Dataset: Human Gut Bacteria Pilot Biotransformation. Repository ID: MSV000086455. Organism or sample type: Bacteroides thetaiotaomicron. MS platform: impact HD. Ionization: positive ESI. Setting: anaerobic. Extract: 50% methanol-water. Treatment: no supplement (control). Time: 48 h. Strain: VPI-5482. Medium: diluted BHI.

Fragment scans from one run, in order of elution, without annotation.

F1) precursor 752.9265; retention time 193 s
strong (>30%): 215.1130 453.2393 653.3635
medium (5-30%): 216.1165 226.0946 230.0893 316.1710 340.1475 341.1512 344.1689 425.2425 454.2399 522.2649 537.2996 540.2744 620.3378 625.3664 635.3525 636.3445 638.3517 639.3538 654.3653

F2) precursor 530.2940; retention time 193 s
strong (>30%): 127.0465 155.0467 229.1305
medium (5-30%): 70.0109 120.0390 230.1340 284.1209 302.1335
weak (<5%): 156.0500 183.1193 217.1077 274.1354

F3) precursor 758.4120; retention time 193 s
strong (>30%): 344.1682 588.3015
medium (5-30%): 70.0109 199.0800 215.1129 217.1078 227.0783 229.0939 229.1302 230.0910 245.1055 268.1449 326.1542 340.1477 345.1710 491.2462 589.3049 756.4100 758.4147
weak (<5%): 226.0946 341.1673 659.3349

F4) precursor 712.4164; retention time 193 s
strong (>30%): 712.4176
medium (5-30%): 229.1309 439.2377 599.3292
weak (<5%): 70.0112 120.0395 183.0936 212.0768 215.1140 217.0565 223.0936 230.0890 230.1345 244.1070 269.1308 320.1570 341.1688 428.2051 440.2452 467.2367 600.3336 695.3846

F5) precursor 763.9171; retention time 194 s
strong (>30%): 215.1132 226.0926 229.1308 340.1490 440.2429 453.2393 663.8582 664.3582
medium (5-30%): 70.0111 173.0967 212.0773 216.1145 230.0890 244.1058 261.1021 316.1735 341.1657 357.2006 376.1747 638.3524 653.3665 664.8618

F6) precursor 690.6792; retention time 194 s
strong (>30%): 229.1305
medium (5-30%): 70.0111 120.0389 167.0486 189.0575 212.0768 217.0567 230.1338 288.1009 309.1297 331.1470 343.1846 428.2067 440.2435 441.2462 534.2171 535.2200 647.3044
weak (<5%): 183.1184 185.0618 429.2087 516.2055

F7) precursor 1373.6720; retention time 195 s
strong (>30%): 229.1302 440.2435 934.4240 935.4261 1373.6722
medium (5-30%): 212.0761 441.2450 534.2168 553.3333 601.2610 619.2745 647.3060 755.3978 821.3374 822.3401 906.4277 916.4125 917.4164 936.4285 1086.5577 1145.5215 1146.5316

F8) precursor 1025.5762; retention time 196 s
strong (>30%): 583.3234 781.4661 827.4357 828.4385 1025.5768
medium (5-30%): 245.0919 342.1678 373.1604 455.2585 584.3260 653.4040 682.3943 782.4691 829.4413
weak (<5%): 355.1495 456.2615 472.2859 486.2634 555.3290 654.4055 783.4717

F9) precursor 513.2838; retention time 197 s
strong (>30%): 171.1171 245.0916
medium (5-30%): 70.0110 72.0275 120.0390 195.0845 199.1163 217.1077 227.0779 246.0946 342.1678 358.2004 427.2620 455.2588 456.2621 472.2856 486.2658
weak (<5%): 83.9943 148.0243 167.0851 209.0648 343.1709

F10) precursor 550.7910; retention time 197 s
strong (>30%): 230.0894 337.2095
medium (5-30%): 70.0113 133.0222 136.0371 155.0464 183.1193 213.0608 217.1075 229.1300 231.0918 235.1205 245.1048 252.1127 263.1187 338.2129 365.2065 366.2092 399.1930
weak (<5%): 116.0284 215.1125 360.1789

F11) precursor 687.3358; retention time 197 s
strong (>30%): 229.1303 685.3697
medium (5-30%): 70.0112 120.0391 183.1181 211.1174 212.0757 217.0567 223.1310 230.1335 244.1059 251.1287 269.0867 288.1014 323.1562 331.1465 428.2064 429.2090 439.2839 440.2427 461.2802 534.2169

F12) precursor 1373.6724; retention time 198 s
strong (>30%): 440.2418 934.4232 935.4263 1373.6730
medium (5-30%): 212.0774 229.1314 230.0889 428.2052 441.2432 534.2170 553.3344 619.2670 647.3049 821.3350 822.3339 906.4294 916.4104 917.4122 936.4334 1086.5553 1145.5194 1146.5297

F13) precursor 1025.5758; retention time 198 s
strong (>30%): 583.3231 781.4654 827.4359 828.4387 1025.5762
medium (5-30%): 245.0922 342.1687 373.1606 455.2590 584.3256 653.4044 682.3939 683.3965 782.4696 783.4690 829.4415
weak (<5%): 355.1473 456.2608 472.2863 486.2642 555.3284 654.4021

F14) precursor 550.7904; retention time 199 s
strong (>30%): 230.0892 337.2092
medium (5-30%): 70.0109 86.0465 116.0282 136.0370 155.0469 183.1187 213.0615 215.1128 217.1077 229.1303 231.0912 235.1208 245.1041 252.1120 263.1194 338.2120 360.1790 365.2061 399.1927
weak (<5%): 133.0221

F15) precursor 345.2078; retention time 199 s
strong (>30%): 70.0110 110.0275 214.1049 223.1302 229.1299 251.1285
medium (5-30%): 84.0311 86.0478 111.0292 116.0287 120.0393 138.0271 169.0770 178.1026 183.1190 197.0777 206.1006 211.1180 217.1084 224.1322 244.1427 252.1302

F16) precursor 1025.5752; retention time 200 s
strong (>30%): 583.3245 781.4665 827.4352 828.4368 1025.5782
medium (5-30%): 213.0971 245.0943 341.1674 342.1674 428.2053 455.2601 472.2856 584.3254 653.4048 682.3975 683.3997 782.4675 829.4397
weak (<5%): 229.1323 373.1616 456.2639 554.3317

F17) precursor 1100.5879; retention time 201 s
strong (>30%): 365.2082 594.3242 595.3238 838.4521 1100.5867
medium (5-30%): 213.0975 230.0890 245.1058 263.1162 337.2102 338.2150 360.1772 366.2098 428.2046 440.2451 527.2785 596.3224 609.3408 610.3434 839.4511 871.4804 872.4822

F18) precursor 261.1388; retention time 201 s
strong (>30%): 120.0391
medium (5-30%): 86.0461 91.0059 98.9293 103.0090 105.0261 112.9915 113.9987 116.9440 121.0434 132.0425 134.9581 182.9754 185.9630 188.1131 200.9906 216.1130
weak (<5%): 110.0277 114.0490 167.9520 233.1408

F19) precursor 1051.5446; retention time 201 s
strong (>30%): 383.2186 627.3519
medium (5-30%): 229.1302 341.1371 341.1682 343.1539 353.1391 371.1497 384.2220 399.1916 428.2076 530.2918 585.2691 615.2824 616.2867 628.3557 967.5052 968.5009 979.5003 997.5121 998.5158 1033.5372

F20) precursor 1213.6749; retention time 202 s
strong (>30%): 594.3245 838.4507 1213.6724
medium (5-30%): 230.0892 337.2101 365.2062 366.2078 595.3270 596.3311 609.3375 839.4542 984.5656 985.5673 1001.5172 1002.5249
weak (<5%): 213.1337 376.2107 399.1943 440.2419 473.2697 610.3434 620.3471

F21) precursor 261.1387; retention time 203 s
strong (>30%): 98.9292 120.0392
medium (5-30%): 84.0313 86.0460 91.0067 103.0097 105.0239 110.0287 112.9914 116.9445 121.0417 132.0418 134.9579 156.9913 167.9513 182.9769 185.9646 188.1134 200.9885 216.1152
weak (<5%): 152.9688 194.9891

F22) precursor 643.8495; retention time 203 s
strong (>30%): 213.0970 227.0781 244.1067 344.1681 428.2070 455.2590 583.3232
medium (5-30%): 120.0388 173.0972 183.1199 199.0803 211.1166 226.0948 229.0947 229.1309 314.1546 321.1393 326.1928 342.1679 345.1700 531.2917 584.3262

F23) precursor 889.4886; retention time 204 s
strong (>30%): 383.2187 627.3515
medium (5-30%): 217.1080 229.1308 245.1064 263.1188 286.1580 360.1797 384.2219 399.1933 628.3546 889.4899
weak (<5%): 235.1207 385.2230 507.2561 530.2948 790.4200

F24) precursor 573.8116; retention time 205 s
strong (>30%): 171.1172 474.7387 475.2414
medium (5-30%): 70.0109 72.0278 116.0292 183.1187 187.0785 197.0627 199.1170 211.1173 213.0982 215.1130 217.1082 223.1313 229.1309 245.1060 425.2022 426.2107 426.7140 427.2135 475.7418

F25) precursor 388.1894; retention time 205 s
strong (>30%): 70.0118 72.0271 86.0469 110.0275 120.0398 171.1161 177.0703 297.1273 320.1302 346.6619 361.6510 368.6563 369.1592 385.1696 386.1717
medium (5-30%): 116.0288 300.0736 311.1240 345.6543 346.1588 362.1582 384.6581

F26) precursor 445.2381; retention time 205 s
strong (>30%): 136.0375 155.0468 217.1078 229.1310 235.1209 245.1057 383.2177
medium (5-30%): 70.0111 86.0467 110.0280 120.0400 127.0471 137.0416 173.0969 218.1125 230.1341 246.1087 263.1180 286.1588 384.2211 399.1942 441.2095

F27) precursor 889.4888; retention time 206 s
strong (>30%): 383.2186 627.3510
medium (5-30%): 217.1083 229.1308 245.1061 263.1190 286.1583 360.1800 384.2218 399.1924 530.2955 628.3547 889.4900
weak (<5%): 155.0464 230.1339 235.1206 385.2249 790.4186

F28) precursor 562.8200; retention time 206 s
strong (>30%): 171.1170 199.0797 199.1161 227.0780 245.1028 342.1688 344.1693 455.2589 472.2866
medium (5-30%): 70.0109 72.0270 118.0441 120.0393 217.1079 229.0938 292.1488 326.1573 345.1719 427.2625 456.2612 486.2653 555.3246

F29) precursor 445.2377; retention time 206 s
strong (>30%): 136.0373 217.1085 229.1308 235.1212 245.1061 383.2182
medium (5-30%): 70.0108 110.0275 116.0279 120.0387 127.0468 137.0409 155.0471 173.0966 218.1132 230.1319 236.1254 263.1190 286.1592 384.2204 399.1939 441.2104

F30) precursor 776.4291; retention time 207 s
strong (>30%): 245.0914
medium (5-30%): 229.1304 230.0894 246.0938 296.1804 331.1470 355.1487 395.2557 455.2604 583.3226 584.3286 626.3522 707.4123 708.4111 725.4229 726.4254
weak (<5%): 197.1011 342.1698 373.1583 496.3082 608.3444 627.3534

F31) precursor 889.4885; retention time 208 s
strong (>30%): 383.2183 627.3509
medium (5-30%): 217.1076 229.1306 245.1063 263.1187 286.1580 360.1801 384.2214 399.1938 530.2945 628.3541 889.4886
weak (<5%): 155.0466 230.1331 235.1206 385.2244 790.4191

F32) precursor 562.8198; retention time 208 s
strong (>30%): 171.1171 199.0797 199.1158 227.0776 229.1301 245.1047 342.1684 344.1683 455.2571 472.2845
medium (5-30%): 70.0111 72.0275 86.0469 120.0391 217.1080 229.0942 292.1482 326.1591 345.1714 427.2626 486.2678 555.3276

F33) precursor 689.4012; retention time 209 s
strong (>30%): 229.1306 428.2060
medium (5-30%): 70.0110 120.0389 169.1004 197.0997 199.0788 209.0653 226.0964 227.0801 230.1336 244.1067 280.1457 308.1445 323.1579 326.1574 331.1469 380.1621 393.2411 673.3444 686.3986 687.3237

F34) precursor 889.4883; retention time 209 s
strong (>30%): 383.2183 627.3518
medium (5-30%): 217.1086 229.1303 245.1059 263.1183 286.1584 360.1795 384.2210 399.1920 530.2954 628.3538 889.4885
weak (<5%): 70.0110 155.0470 230.1349 235.1201 385.2275 507.2585 629.3562 661.3351 790.4164

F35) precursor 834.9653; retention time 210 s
strong (>30%): 136.0378 181.0666 229.1308 245.0905 292.1118 421.1641 624.8774 834.9654
medium (5-30%): 169.1022 197.1008 230.0913 230.1350 258.0864 275.0823 293.1147 422.1664 617.2969 625.3792 625.8861 689.4011 730.3822 827.4355

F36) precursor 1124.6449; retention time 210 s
strong (>30%): 583.3251 781.4662 926.5056 927.5081 1124.6470
medium (5-30%): 230.0918 245.0948 342.1682 344.1680 365.2092 455.2581 472.2351 584.3265 594.3246 653.4039 654.4083 682.3937 782.4654 928.5097 929.5208
weak (<5%): 199.1159 454.2274

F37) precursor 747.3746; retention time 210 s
strong (>30%): 233.1053 261.1035 376.1758
medium (5-30%): 70.0109 86.0458 116.0293 211.1180 213.0966 229.1314 234.1070 262.1062 279.1183 372.1810 377.1786 420.2166 469.2393 470.2400
weak (<5%): 183.1177 217.1029 245.1000 392.2184 632.3010

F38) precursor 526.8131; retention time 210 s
strong (>30%): 229.1301
medium (5-30%): 70.0115 86.0463 110.0262 116.0280 120.0386 136.0377 155.0461 171.0802 183.1192 211.1190 230.1335 235.1200 393.2126 441.7599
weak (<5%): 127.0462 129.0642 169.1022 217.1055 327.6743 461.2752 523.3302

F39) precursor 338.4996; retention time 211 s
strong (>30%): 110.0276 147.0758 179.9327 197.9457 215.9588 244.1429
medium (5-30%): 70.0111 84.0303 101.9036 111.0298 120.0381 129.0623 130.0467 155.0569 184.0792 217.1075 226.1304 245.1049 248.1292 257.9564 266.1424 313.1691

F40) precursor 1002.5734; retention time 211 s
strong (>30%): 383.2185 627.3501 1002.5743
medium (5-30%): 213.1334 217.1079 229.1299 245.1053 286.1580 376.2118 384.2209 399.1924 408.1816 473.2710 530.2933 592.3500 620.3434 628.3539 790.4190 791.4207
weak (<5%): 388.1761 629.3588 774.4297

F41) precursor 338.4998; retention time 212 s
strong (>30%): 110.0273 147.0760 179.9331 197.9458 215.9592 244.1431
medium (5-30%): 70.0109 84.0301 101.9026 111.0303 120.0395 129.0623 130.0473 175.0704 184.0809 217.1078 226.1023 240.1057 248.1309 257.9579 266.1416 313.1706

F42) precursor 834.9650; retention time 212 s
strong (>30%): 136.0371 227.0773 229.1301 230.0887 292.1101 331.1464 344.1679 421.1644
medium (5-30%): 169.1025 181.0664 197.0996 245.0929 296.1821 345.1704 360.1819 395.2578 583.3296 624.8763 725.4273 726.4274 730.3865 834.9662

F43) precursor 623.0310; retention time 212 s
strong (>30%): 540.0032 623.0320
medium (5-30%): 331.9401 351.9466 393.9619 413.9657 415.9615 455.9812 475.9881 477.9830 541.0038 558.0147
weak (<5%): 229.1314 289.9242 457.9771

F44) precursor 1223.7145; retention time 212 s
strong (>30%): 583.3220 880.5360 881.5419 926.5073 927.5104 1223.7101
medium (5-30%): 245.0910 342.1677 344.1683 395.2567 455.2602 472.2355 584.3237 585.3304 752.4703 753.4760 827.4396 828.4424 882.5449 928.5108 1025.5676 1221.7019

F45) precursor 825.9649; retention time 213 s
strong (>30%): 344.1686 583.3229 725.4225
medium (5-30%): 197.0998 199.0797 227.0786 230.0901 247.1065 296.1804 331.1474 342.1693 345.1714 395.2550 430.2211 454.2208 455.2568 584.3279 608.3391 626.3524 707.4111 708.4097 726.4250

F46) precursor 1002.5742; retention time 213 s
strong (>30%): 383.2180 627.3497 1002.5755
medium (5-30%): 213.1335 217.1074 229.1305 245.1071 286.1584 376.2133 384.2206 399.1945 408.1813 473.2685 530.2943 620.3431 628.3535 790.4183 791.4207
weak (<5%): 136.0374 388.1767 592.3480 621.3493

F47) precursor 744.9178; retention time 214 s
strong (>30%): 169.1010 229.1308 338.1205 409.1996 437.1959
medium (5-30%): 170.1041 197.0997 230.1349 339.1246 410.2031 438.1985 526.8122 550.2836 551.2861 607.3088 624.8755 625.3798 686.4000 687.4025
weak (<5%): 70.0116 310.1969 711.3950

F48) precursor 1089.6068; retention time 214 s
strong (>30%): 383.2184 627.3502 1089.6062
medium (5-30%): 201.0947 217.1084 229.1306 286.1579 300.1754 384.2212 399.1936 463.2501 560.3045 628.3536 629.3574 707.3805 708.3809 790.4157 791.4194
weak (<5%): 245.1015 301.1793 530.2924 861.4537

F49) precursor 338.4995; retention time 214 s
strong (>30%): 110.0271 179.9329 197.9466 215.9590 244.1429
medium (5-30%): 70.0113 84.0303 101.9034 120.0395 129.0631 130.0464 147.0754 168.0754 199.9438 217.1063 217.9560 226.1035 226.1316 245.1457 257.9569 275.9719 313.1701

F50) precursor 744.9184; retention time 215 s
strong (>30%): 169.1012 229.1305 338.1213 409.1993 437.1954
medium (5-30%): 70.0111 170.1056 197.1008 230.1331 310.1969 339.1230 410.2018 438.2000 550.2847 551.2910 607.3083 624.8807 625.3779 686.4030 687.4069
weak (<5%): 367.2204 526.8130

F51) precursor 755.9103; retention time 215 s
strong (>30%): 755.9105
medium (5-30%): 70.0108 169.1002 229.1300 263.1175 338.1207 360.1800 361.1816 409.2004 437.1945 699.3615
weak (<5%): 155.0475 183.1177 197.0999 230.0924 230.1317 245.0933 438.2055 550.2843 635.8695 699.8701 700.3613

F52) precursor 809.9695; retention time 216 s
strong (>30%): 360.1793
medium (5-30%): 263.1187 361.1833 362.1889
weak (<5%): 228.1112 264.1216 459.2519 638.3493

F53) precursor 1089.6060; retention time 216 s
strong (>30%): 383.2179 627.3514 1089.6011
medium (5-30%): 201.0953 229.1312 245.0913 286.1585 300.1746 332.1331 384.2246 399.1942 463.2513 560.3010 583.3223 628.3540 707.3792 708.3809 790.4194 791.4224 827.4354 828.4383 914.4625

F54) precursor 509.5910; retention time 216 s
strong (>30%): 227.0928 229.1324 255.0916
medium (5-30%): 70.0110 83.9943 86.0466 102.0093 110.0275 120.0401 129.0624 169.1015 195.0489 226.1321 228.0953 241.0628 244.1424 256.0952 283.0911 424.1795 480.7335 489.2415 489.7450

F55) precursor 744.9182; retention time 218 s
strong (>30%): 169.1018 229.1307 338.1208 437.1955
medium (5-30%): 70.0102 116.0275 183.1193 198.1040 216.0711 227.0784 230.1329 244.1064 245.0920 310.1967 342.1702 409.2006 428.2050 438.2022 550.2850 583.3165 686.4043 711.3975

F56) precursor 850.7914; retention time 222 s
strong (>30%): 226.0939 245.0913 340.1471 453.2378
medium (5-30%): 173.0961 198.0962 200.1119 201.0985 229.1298 341.1508 344.1662 425.2433 426.2415 454.2460 523.2446 583.3215 635.3503 653.3674 783.7485 784.0857 784.4211 784.7521

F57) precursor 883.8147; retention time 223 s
strong (>30%): 173.0961 226.0938 340.1475 344.1686 453.2381 816.7740 817.1098 817.4420
medium (5-30%): 70.0114 198.0939 201.0949 227.0772 247.1058 341.1484 345.1726 425.2440 454.2400 540.2748 583.3265 653.3656 817.7758 818.1134

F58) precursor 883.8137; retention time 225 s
strong (>30%): 173.0962 226.0940 340.1484 344.1688 425.2437 453.2394 653.3604
medium (5-30%): 70.0111 115.0446 198.0934 201.0953 227.0786 229.0948 245.0930 341.1525 345.1730 454.2382 540.2772 635.3527 816.7775 817.1098 817.4404

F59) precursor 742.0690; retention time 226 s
strong (>30%): 200.1118 666.0234 666.3573
medium (5-30%): 70.0109 86.0466 141.0647 155.0837 183.0823 183.1191 201.1138 211.1162 227.0804 228.1090 229.1298 230.0892 244.1038 344.1716 633.6715 634.0065 666.6927 667.0251
weak (<5%): 638.3492

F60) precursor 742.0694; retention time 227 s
strong (>30%): 200.1115 666.3569
medium (5-30%): 70.0107 86.0463 101.0264 126.0130 155.0823 183.0815 183.1198 201.1163 211.1190 227.0805 228.1108 229.1310 230.0937 245.0903 263.1198 344.1696 583.3153 634.0024 666.0280 666.6954

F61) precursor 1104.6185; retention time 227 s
strong (>30%): 344.1691 926.5068 991.0557
medium (5-30%): 200.1117 227.0782 228.1090 245.0907 308.1788 325.1696 342.1698 345.1702 472.2391 583.3232 638.3522 865.4888 927.5075 928.5151 948.4910 990.5515 991.5707 1032.6138 1104.6172

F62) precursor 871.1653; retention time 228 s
strong (>30%): 344.1693 583.3171 653.3606
medium (5-30%): 199.0803 227.0797 230.0892 296.1805 326.1580 340.1425 342.1672 345.1739 453.2419 455.2556 456.2591 486.2686 540.2690 584.3315 585.3359 635.3579 636.3345 654.3565 682.3979

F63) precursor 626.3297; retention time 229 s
strong (>30%): 183.1191 211.1174 273.1155 301.1132 623.0336
medium (5-30%): 70.0103 116.0284 206.0276 229.1293 274.1181 302.1159 326.1933 398.1701 541.0070 624.0346
weak (<5%): 110.0277 184.1217 399.1734 478.9866 540.0034 559.0165
